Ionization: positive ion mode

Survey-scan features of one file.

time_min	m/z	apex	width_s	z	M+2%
1.93	362.005	4.6e3	1	-	-
1.93	428.083	4.4e3	2	-	-
1.93	330.060	4.1e3	4	-	-
1.93	356.025	4.0e3	2	-	-
1.93	348.068	3.8e3	2	-	-
1.93	135.028	3.8e3	2	-	-
1.93	595.124	3.8e3	1	-	-
1.93	327.046	3.2e3	1	-	-
1.93	336.068	2.1e4	2	1	-
1.93	367.148	1.5e4	3	1	-
1.93	306.549	7.1e3	2	-	-
1.93	459.065	4.8e3	5	-	-
1.93	600.611	3.9e3	3	2	-
1.93	466.030	3.8e3	2	-	-
1.94	617.203	6.7e3	1	-	-
1.94	401.555	3.5e3	2	3	-
1.94	304.162	3.3e3	3	-	-
1.94	468.069	3.2e3	2	-	-
1.95	459.599	1.7e4	2	2	-
1.95	478.572	1.0e4	2	-	-
1.95	467.056	5.2e3	2	-	-
1.95	375.696	4.1e3	2	-	-
1.95	423.735	3.2e3	2	3	-
1.96	386.687	1.9e4	2	2	-
1.96	364.705	1.5e4	2	1	-
1.96	216.194	5.4e3	2	-	-
1.96	319.384	5.2e3	2	-	-
1.96	383.681	4.8e3	2	-	-
1.96	257.979	4.4e3	4	-	-
1.96	467.595	3.9e3	2	-	-
1.96	304.158	3.2e3	3	-	-
1.96	471.602	3.1e3	2	-	-
1.96	451.603	9.8e3	2	-	-
1.96	314.051	6.4e3	2	3	-
1.96	470.581	6.2e3	2	-	-
1.97	488.234	1.6e4	2	1	-
1.97	136.061	1.2e4	4	-	-
1.97	273.951	7.3e3	5	-	-
1.97	240.102	5.8e3	2	-	-
1.97	447.545	3.8e3	2	-	-
1.97	306.542	1.9e4	2	2	-
1.97	315.547	7.6e3	1	-	-
1.97	409.894	6.3e3	2	3	-
1.97	227.103	4.4e3	2	-	-
1.97	552.735	3.4e3	2	-	-
1.97	298.552	3.1e3	1	-	-
1.98	328.137	1.4e4	3	1	-
1.98	305.083	9.8e3	2	-	-
1.98	314.542	5.6e3	2	-	-
1.98	612.079	4.9e3	2	-	-
1.98	256.174	3.8e3	2	-	-
1.98	590.123	1.1e4	2	-	-
1.98	236.073	7.8e3	4	-	-
1.98	350.704	6.8e3	2	2	-
1.98	460.091	4.8e3	2	2	-
1.98	479.065	4.7e3	2	-	-
1.98	523.222	3.8e3	2	-	-
1.98	430.203	3.6e3	1	-	-
1.98	327.050	3.3e3	3	-	-
1.98	408.219	3.3e3	2	2	-
1.99	377.140	6.4e3	2	-	-
1.99	471.070	4.3e3	2	-	-
1.99	509.725	3.2e3	2	-	-
2.00	202.011	4.6e3	2	-	-
2.01	111.009	3.3e3	24	-	-
2.01	546.806	5.1e3	2	2	-
2.02	188.918	1.4e4	1	-	-
2.02	198.938	1.4e4	1	-	-
2.02	416.212	1.3e4	2	-	-
2.02	273.953	1.2e4	21	-	-
2.02	231.908	1.0e4	19	-	-
2.02	77.038	1.0e4	2	-	-
2.02	100.110	8.8e3	1	-	-
2.02	558.285	6.9e3	2	-	-
2.02	282.137	4.3e3	1	-	-
2.02	122.096	3.5e3	2	-	-
2.02	185.023	7.4e3	73	-	-
2.02	257.975	6.1e3	10	-	-
2.02	296.638	4.5e3	2	-	-
2.02	129.979	4.4e3	25	-	-
2.02	241.976	3.4e3	3	-	-
2.03	154.990	6.0e3	144	-	-
2.04	348.100	6.2e3	2	-	-
2.04	112.006	3.3e3	61	-	-
2.04	426.662	1.6e4	2	-	-
2.04	427.223	9.5e3	2	2	-
2.04	418.675	5.1e3	2	-	-
2.04	176.553	4.5e3	53	-	-
2.04	445.634	4.5e3	2	-	-
2.04	297.425	3.1e3	2	3	-
2.05	201.123	3.5e3	4	-	-
2.05	187.097	7.4e3	2	2	-
2.05	431.200	5.2e3	1	2	-
2.05	472.240	4.5e3	3	-	-
2.06	311.123	5.7e3	2	-	-
2.06	330.928	4.0e3	2	-	-
2.06	335.683	3.1e3	2	-	-
2.07	446.908	6.4e3	2	-	-
2.07	335.433	4.4e3	2	2	-
2.07	295.128	1.3e4	2	1	-
2.08	395.907	5.4e3	2	3	-
2.08	468.741	4.7e3	2	-	-
2.08	360.204	4.2e3	3	-	-
2.08	187.056	3.2e3	43	-	-
2.09	405.159	1.2e4	2	1	-
2.09	361.169	5.2e3	2	-	-
2.09	340.073	5.0e3	2	-	-
2.09	417.713	3.6e3	2	-	-
2.09	429.141	3.4e3	2	-	-
2.09	443.111	3.1e3	2	-	-
2.09	302.194	4.5e3	3	-	-
2.09	236.995	4.2e3	4	-	-
2.10	375.873	3.3e3	2	-	-
2.10	320.855	4.2e3	2	3	-
2.10	331.132	3.5e3	2	-	-
2.11	242.100	6.2e3	2	-	-
2.11	383.024	5.7e3	2	-	-
2.11	220.117	1.9e4	2	-	-
2.11	376.171	4.6e3	2	-	-
2.11	195.123	3.3e3	2	-	-
2.12	236.999	4.0e3	12	-	-
2.12	393.231	3.1e3	2	2	-
2.13	377.691	1.5e4	2	2	-
2.13	281.147	4.4e3	2	-	-
2.13	396.663	4.4e3	2	-	-
2.13	367.710	3.9e3	1	-	-
2.13	189.121	3.6e3	2	-	-
2.13	367.956	3.2e3	3	-	-
2.13	489.938	3.2e3	2	-	-
2.13	334.111	3.8e3	2	-	-
2.14	252.071	1.7e4	2	-	-
2.14	327.159	5.0e3	2	-	-
2.15	407.211	9.1e3	2	2	-
2.15	406.201	5.4e3	2	2	-
2.15	521.270	2.2e4	2	2	-
2.15	344.684	1.3e4	2	2	-
2.15	360.497	1.1e4	2	3	-
2.15	201.124	9.6e3	3	1	-
2.15	70.013	5.6e3	120	-	-
2.15	540.242	5.2e3	2	2	-
2.15	315.534	3.9e3	2	-	-
2.16	407.217	1.2e4	2	2	-
2.16	223.105	6.2e3	2	-	-
2.16	533.257	3.2e3	2	-	-
2.16	128.019	1.5e4	224	-	-
2.16	279.089	7.5e3	6	-	-
2.17	305.629	3.8e3	2	-	-
2.17	572.300	3.7e3	2	-	-
2.18	257.975	6.3e3	19	-	-
2.18	118.122	6.3e3	21	-	-
2.18	430.697	4.1e3	2	-	-
2.18	390.204	4.0e3	2	3	-
2.18	157.083	3.4e3	3	-	-
2.18	243.133	9.9e3	2	-	-
2.18	406.234	9.8e3	2	3	-
2.19	368.206	4.8e3	2	2	-
2.19	284.168	4.0e3	2	-	-
2.19	305.179	3.8e3	2	-	-
2.19	311.180	3.7e3	3	-	-
2.20	207.110	1.1e4	2	-	-
2.20	218.148	6.6e3	6	-	-
2.20	466.270	4.7e3	3	-	-
2.20	384.556	4.5e3	2	3	-
2.20	255.010	3.2e3	8	-	-
2.20	306.141	4.4e3	2	-	-
2.21	516.764	3.4e3	2	-	-
2.21	384.182	6.6e3	3	2	-
2.22	334.163	4.9e3	2	-	-
2.22	482.758	2.1e4	2	2	-
2.22	417.244	1.7e4	2	1	-
2.22	345.213	9.5e3	2	2	-
2.22	446.260	6.2e3	2	1	-
2.22	593.326	4.4e3	3	-	-
2.22	402.191	3.6e3	2	2	-
2.22	298.175	3.3e3	1	-	-
2.22	501.733	3.1e3	3	-	-
2.23	272.933	7.2e3	29	-	-
2.23	517.262	4.1e3	3	-	-
2.24	218.151	7.0e3	17	-	-
2.24	272.936	6.9e3	3	-	-
2.24	585.284	3.8e3	3	1	-
2.24	328.114	3.6e3	3	2	-
2.24	147.035	3.5e3	27	-	-
2.25	420.257	5.8e3	2	-	-
2.25	167.549	4.2e3	75	-	-
2.25	515.785	3.1e3	3	-	-
2.26	270.191	6.6e3	3	-	-
2.26	391.231	5.1e3	3	-	-
2.27	229.155	1.4e4	2	-	-
2.27	218.148	6.5e3	4	-	-
2.27	304.178	3.1e3	2	-	-
2.27	367.618	4.6e3	2	-	-
2.27	373.722	3.6e3	3	-	-
2.28	257.979	5.7e3	2	-	-
2.28	279.092	7.0e3	7	-	-
2.28	475.748	5.8e3	2	2	-
2.28	181.071	4.8e3	2	-	-
2.28	236.999	4.6e3	12	-	-
2.29	389.202	6.2e3	2	1	-
2.29	501.258	5.2e3	3	-	-
